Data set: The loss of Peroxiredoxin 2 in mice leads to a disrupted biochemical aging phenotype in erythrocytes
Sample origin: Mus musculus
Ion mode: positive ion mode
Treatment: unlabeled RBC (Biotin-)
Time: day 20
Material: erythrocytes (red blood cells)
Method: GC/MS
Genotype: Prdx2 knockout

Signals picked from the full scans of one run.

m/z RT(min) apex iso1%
181.0 3.02 5.9e5 -
98.6 3.02 5.0e6 -
144.6 3.02 1.7e6 -
235.9 3.02 6.3e5 -
253.5 3.02 3.7e5 -
185.6 3.03 1.2e7 -
221.1 3.05 6.6e7 21
205.1 3.05 5.7e6 21
219.6 3.05 4.0e6 -
218.5 3.05 1.0e6 -
95.1 3.05 7.2e5 -
225.3 3.05 3.5e5 -
220.1 3.05 9.9e5 -
187.2 3.08 1.0e6 -
129.6 3.10 6.8e5 -
145.2 3.11 3.5e5 -
130.1 3.11 3.7e6 -
144.1 3.11 1.3e6 -
151.1 3.14 8.0e5 -
244.1 3.14 3.8e5 13
58.1 3.16 1.4e6 -
131.0 3.18 7.4e5 -
181.1 3.18 6.8e5 18
183.1 3.18 3.4e5 16
147.1 3.18 7.2e6 16
153.0 3.18 3.7e6 17
155.1 3.18 1.4e6 12
66.0 3.18 8.1e5 -
152.1 3.18 6.1e5 -
145.9 3.18 5.6e5 -
93.1 3.18 4.8e5 5
89.1 3.19 8.1e5 6
116.0 3.20 6.8e5 -
151.0 3.28 6.0e5 -
56.1 3.30 9.3e5 -
69.1 3.30 6.3e5 -
144.2 3.30 4.8e5 14
89.0 3.31 1.4e6 7
59.1 3.31 5.8e5 -
204.2 3.31 5.1e5 -
100.1 3.31 3.4e5 -
143.0 3.35 4.2e5 -
147.1 3.37 8.9e6 15
188.1 3.37 1.1e6 -
203.2 3.37 1.0e6 16
66.1 3.37 9.2e5 -
114.1 3.37 5.8e5 -
146.3 3.37 5.5e5 -
131.1 3.37 5.3e5 -
145.8 3.38 4.6e5 -
170.1 3.38 4.3e5 14
120.1 3.38 3.5e5 14
58.1 3.39 1.0e7 -
101.1 3.39 7.6e6 -
86.1 3.39 3.6e6 7
72.1 3.39 2.8e6 -
56.1 3.39 1.0e6 -
57.1 3.40 4.2e5 -
144.1 3.41 1.2e7 12
159.1 3.41 7.0e6 14
69.1 3.41 3.2e6 -
158.2 3.41 2.6e6 -
68.1 3.41 9.6e5 -
142.5 3.41 8.2e5 -
115.2 3.41 7.4e5 -
61.1 3.41 5.3e5 10
131.1 3.41 5.1e5 -
141.7 3.41 3.5e5 -
73.0 3.41 2.5e7 12
70.0 3.41 1.9e7 8
116.1 3.41 4.4e6 13
102.1 3.41 4.2e6 15
59.1 3.41 1.8e6 -
143.1 3.41 1.2e6 -
100.0 3.41 1.1e6 -
142.0 3.41 6.5e5 -
55.1 3.41 5.5e5 -
157.1 3.41 4.8e5 -
64.5 3.41 4.6e5 -
60.1 3.41 4.5e5 -
130.1 3.45 4.2e6 11
158.2 3.45 7.7e5 15
99.1 3.49 5.8e5 -
174.1 3.50 2.0e7 16
100.0 3.50 1.5e7 11
86.1 3.50 3.2e6 12
130.1 3.50 1.5e6 -
173.1 3.50 1.3e6 -
189.2 3.50 1.0e6 -
172.3 3.50 8.7e5 -
117.1 3.50 8.6e5 -
131.1 3.50 7.3e5 -
58.1 3.50 6.2e5 -
116.1 3.50 4.6e5 -
158.2 3.50 3.3e5 -
171.1 3.50 3.2e5 -
73.0 3.50 1.4e7 9
59.1 3.50 5.0e6 9
114.1 3.50 5.3e5 -
85.1 3.50 4.8e5 -
98.8 3.50 4.7e5 -
79.7 3.50 3.7e5 -
56.1 3.52 1.4e7 -
71.1 3.52 5.4e6 -
113.1 3.52 4.3e6 -
70.1 3.52 2.0e6 -
54.1 3.52 6.6e5 -
112.1 3.52 6.4e5 -
112.3 3.52 7.9e5 -
55.2 3.52 7.1e5 -
163.1 3.53 2.3e6 19
170.2 3.54 5.6e5 -
171.1 3.55 5.9e6 17
78.1 3.55 4.0e5 -
143.0 3.55 2.0e6 -
73.0 3.56 6.8e7 8
144.1 3.56 6.6e7 13
158.1 3.56 1.9e7 16
102.1 3.56 4.2e6 10
70.1 3.56 4.1e6 -
100.1 3.56 3.3e6 -
128.0 3.56 8.3e5 -
99.3 3.56 7.2e5 -
173.2 3.56 7.0e5 16
116.1 3.56 5.6e5 -
130.1 3.56 4.9e5 -
87.1 3.56 4.3e5 -
54.1 3.56 3.5e5 -
97.3 3.56 3.5e5 -
59.1 3.56 9.5e6 7
72.1 3.56 6.9e6 -
142.2 3.56 2.2e6 -
58.1 3.56 2.1e6 -
157.2 3.56 2.1e6 -
86.1 3.56 1.9e6 -
57.1 3.56 1.9e6 -
56.1 3.56 1.9e6 -
98.1 3.56 1.7e6 -
114.1 3.56 1.5e6 -
142.7 3.56 1.5e6 -
55.1 3.56 1.4e6 -
71.1 3.56 1.3e6 -
156.2 3.56 1.2e6 -
101.2 3.56 1.1e6 -
84.1 3.56 9.9e5 -
64.5 3.56 8.0e5 -
69.1 3.56 7.7e5 -
141.2 3.56 6.5e5 -
115.1 3.56 4.2e5 -
140.6 3.56 4.0e5 -
68.1 3.56 3.6e5 -
72.0 3.66 4.5e6 -
87.1 3.66 3.5e6 5
58.1 3.66 3.0e6 -
75.0 3.66 7.3e5 -
74.1 3.66 7.1e5 -
55.1 3.66 3.7e5 -
73.0 3.67 6.4e6 -
130.1 3.67 4.1e6 15
158.1 3.67 7.9e5 16
59.1 3.67 5.5e5 11
116.1 3.67 4.3e5 -
129.0 3.68 3.3e5 -
281.1 3.70 1.4e6 -
282.1 3.70 5.1e5 -
283.1 3.70 3.6e5 18
86.1 3.70 5.0e6 5
58.1 3.70 6.5e5 -
85.3 3.71 5.3e5 -
73.0 3.72 5.7e6 -
221.1 3.72 5.0e6 23
263.2 3.72 5.9e5 -
133.1 3.72 4.5e5 16
220.1 3.72 4.3e5 -
205.2 3.72 3.4e5 -
115.1 3.88 2.1e6 9
100.1 3.88 5.4e5 -
55.3 3.88 3.4e5 -
58.1 3.89 1.7e7 4
72.1 3.89 4.6e6 -
57.2 3.89 1.5e6 -
125.5 3.89 8.8e5 -
198.2 3.89 7.6e5 15
70.1 3.89 7.5e5 -
86.1 3.89 6.0e6 7
56.1 3.89 2.7e6 -
69.0 3.89 2.6e6 -
183.1 3.89 2.4e6 8
126.0 3.89 2.2e6 11
85.2 3.89 1.4e6 -
169.1 3.89 1.0e6 14
78.1 3.89 8.9e5 8
71.1 3.89 7.6e5 -
87.1 3.89 4.6e5 -
84.2 3.89 4.4e5 -
75.0 3.96 9.2e5 -
157.1 3.96 4.5e5 18
129.1 3.96 5.6e5 15
72.1 4.03 3.0e6 -
86.1 4.03 8.6e5 -
58.2 4.03 7.2e5 -
126.1 4.04 8.1e5 10
56.1 4.04 6.1e5 -
71.2 4.04 3.5e5 -
72.0 4.08 1.3e6 -
261.4 4.08 4.5e5 -
73.0 4.09 2.3e7 9
147.1 4.09 1.6e7 15
174.1 4.09 3.9e6 18
262.2 4.09 3.4e6 26
151.1 4.09 3.2e6 17
77.0 4.09 3.0e6 8
100.0 4.09 1.8e6 -
131.0 4.09 1.4e6 -
266.2 4.09 1.3e6 -
146.1 4.09 1.2e6 -
221.2 4.09 8.3e5 -
133.1 4.09 7.2e5 -
158.1 4.09 6.7e5 15
150.1 4.09 6.6e5 -
59.1 4.09 6.3e5 -
168.1 4.09 5.7e5 -
117.1 4.09 5.3e5 -
145.2 4.09 4.5e5 -
267.2 4.09 4.3e5 -
224.1 4.09 4.2e5 -
71.0 4.09 4.2e5 -
115.0 4.09 3.8e5 -
132.1 4.09 3.6e5 -
173.1 4.09 3.6e5 -
220.6 4.09 3.5e5 -
76.1 4.09 3.5e5 -
135.0 4.09 3.4e5 -
192.2 4.09 3.3e5 -
145.8 4.09 5.1e5 -
58.1 4.09 3.8e5 -
207.1 4.16 1.4e6 15
72.3 4.22 3.6e5 -
86.1 4.22 9.0e5 9
115.0 4.22 3.5e5 -
207.1 4.32 1.2e6 21
130.1 4.34 8.2e5 -
174.2 4.34 6.2e5 -
72.0 4.36 2.5e6 -
116.2 4.36 2.4e6 -
65.6 4.36 1.1e6 -
115.1 4.36 9.0e5 -
73.0 4.37 5.4e7 8
147.1 4.37 4.2e7 14
117.0 4.37 3.5e7 10
191.1 4.37 7.7e6 22
190.1 4.37 5.8e6 -
66.1 4.37 4.1e6 -
133.1 4.37 3.0e6 12
145.8 4.37 2.7e6 -
59.1 4.37 2.4e6 -
219.1 4.37 1.8e6 16
131.1 4.37 1.8e6 -
88.1 4.37 1.7e6 -
58.1 4.37 1.3e6 -
55.1 4.37 9.7e5 -
71.1 4.37 9.0e5 -
61.1 4.37 7.2e5 8
67.0 4.37 7.1e5 6
101.1 4.37 6.8e5 -
189.2 4.37 6.5e5 -
87.1 4.37 6.4e5 -
52.1 4.37 6.1e5 -
57.1 4.37 5.7e5 -
132.2 4.37 5.4e5 -
103.0 4.37 5.2e5 -
102.2 4.37 4.6e5 -
188.2 4.37 4.2e5 -
70.1 4.37 3.6e5 -
60.1 4.37 3.4e5 -
129.2 4.37 3.2e5 -
88.1 4.37 1.4e6 -
145.1 4.37 8.1e5 -
115.6 4.37 7.9e5 -
221.1 4.43 5.5e5 22
221.2 4.43 4.9e5 25
272.2 4.47 5.9e5 26
242.2 4.47 3.6e5 29
73.0 4.47 1.2e7 9
147.1 4.47 2.7e6 18
103.0 4.47 2.3e6 12
192.1 4.47 1.7e6 20
77.0 4.47 1.5e6 10
72.0 4.47 1.1e6 -
188.2 4.47 5.3e5 -
100.1 4.47 3.9e5 -
56.1 4.47 3.4e5 -
147.1 4.62 1.6e6 15
188.0 4.70 4.3e5 15
143.1 4.70 2.6e6 14
75.0 4.70 9.0e5 -
188.2 4.70 5.7e5 11
70.1 4.70 5.0e5 -
56.1 4.70 3.6e5 -
76.0 4.74 1.5e6 -
72.1 4.74 1.5e7 -
84.1 4.74 5.1e6 -
196.4 4.74 1.1e6 -
196.9 4.74 8.4e5 -
125.9 4.74 5.4e5 -
269.2 4.74 4.6e5 -
86.1 4.75 1.9e8 6
73.0 4.75 8.7e7 9
198.1 4.75 3.0e7 11
85.0 4.75 2.8e7 -
77.0 4.75 2.6e7 12
58.1 4.75 1.7e7 -
56.1 4.75 1.5e7 -
70.1 4.75 1.0e7 -
57.1 4.75 1.0e7 -
120.0 4.75 6.0e6 12
127.1 4.75 6.0e6 9
130.1 4.75 4.3e6 17
69.0 4.75 4.0e6 -
71.1 4.75 3.8e6 -
170.0 4.75 3.2e6 11
255.1 4.75 2.9e6 17
59.1 4.75 2.5e6 -
55.1 4.75 2.1e6 -
113.1 4.75 2.0e6 -
54.1 4.75 1.5e6 -
143.0 4.75 1.4e6 19
63.0 4.75 1.4e6 -
83.1 4.75 1.1e6 -
270.2 4.75 1.0e6 21
100.0 4.75 9.8e5 -
99.1 4.75 9.1e5 -
149.1 4.75 9.0e5 16
126.4 4.75 8.5e5 -
107.0 4.75 6.7e5 -
68.1 4.75 6.6e5 -
81.0 4.75 5.9e5 -
104.1 4.75 5.6e5 -
50.5 4.75 5.6e5 -
97.1 4.75 5.2e5 -
169.2 4.75 5.0e5 -
195.3 4.75 4.9e5 -
60.1 4.75 4.2e5 -
135.1 4.75 4.2e5 16
53.1 4.75 3.8e5 -
62.1 4.75 3.4e5 -
82.2 4.75 3.4e5 -
61.1 4.75 3.3e5 -
114.9 4.76 4.6e5 -
116.1 4.76 1.1e7 11
147.1 4.76 2.0e6 18
190.2 4.76 5.9e5 -
114.2 4.76 3.7e5 -
170.1 4.78 4.2e5 -
75.0 4.86 1.2e6 -
55.1 4.86 9.3e5 -
67.1 4.86 8.9e5 10
82.1 4.86 8.0e5 -
83.1 4.86 4.2e5 -
59.1 4.86 3.8e5 -
81.1 4.87 5.4e5 -
143.1 4.89 2.2e6 10
70.0 4.90 4.9e5 -
188.2 4.90 3.4e5 14
195.2 4.90 4.5e5 10
102.1 4.92 8.2e6 11
73.0 4.92 7.1e6 9
147.1 4.92 4.1e6 16
59.1 4.92 5.2e5 -
176.2 4.92 5.1e5 -
204.2 4.92 5.1e5 23
66.1 4.92 4.5e5 -
72.0 4.92 4.4e5 -
146.0 4.92 3.8e5 -
101.1 4.92 3.3e5 -
188.2 5.02 3.5e5 15
130.2 5.02 3.8e5 -
267.1 5.04 3.9e5 19
72.3 5.04 3.4e5 -
158.1 5.09 1.6e6 11
72.2 5.09 4.5e5 -
73.0 5.09 2.1e6 -
116.1 5.09 5.7e5 16
86.1 5.10 1.2e6 8
191.1 5.14 4.4e5 -
84.2 5.30 3.8e5 -
84.0 5.30 3.3e5 12
281.1 5.32 4.1e5 28
91.1 5.32 3.0e6 -
92.1 5.32 1.9e6 6
147.1 5.32 1.1e6 -
148.2 5.32 1.0e6 17
77.0 5.33 4.5e5 -
90.1 5.33 3.9e5 -
65.1 5.33 3.5e5 -
72.4 5.34 3.3e5 -
241.2 5.40 4.9e5 16
73.0 5.43 5.4e6 10
221.1 5.43 2.3e6 18
336.2 5.43 5.6e5 28
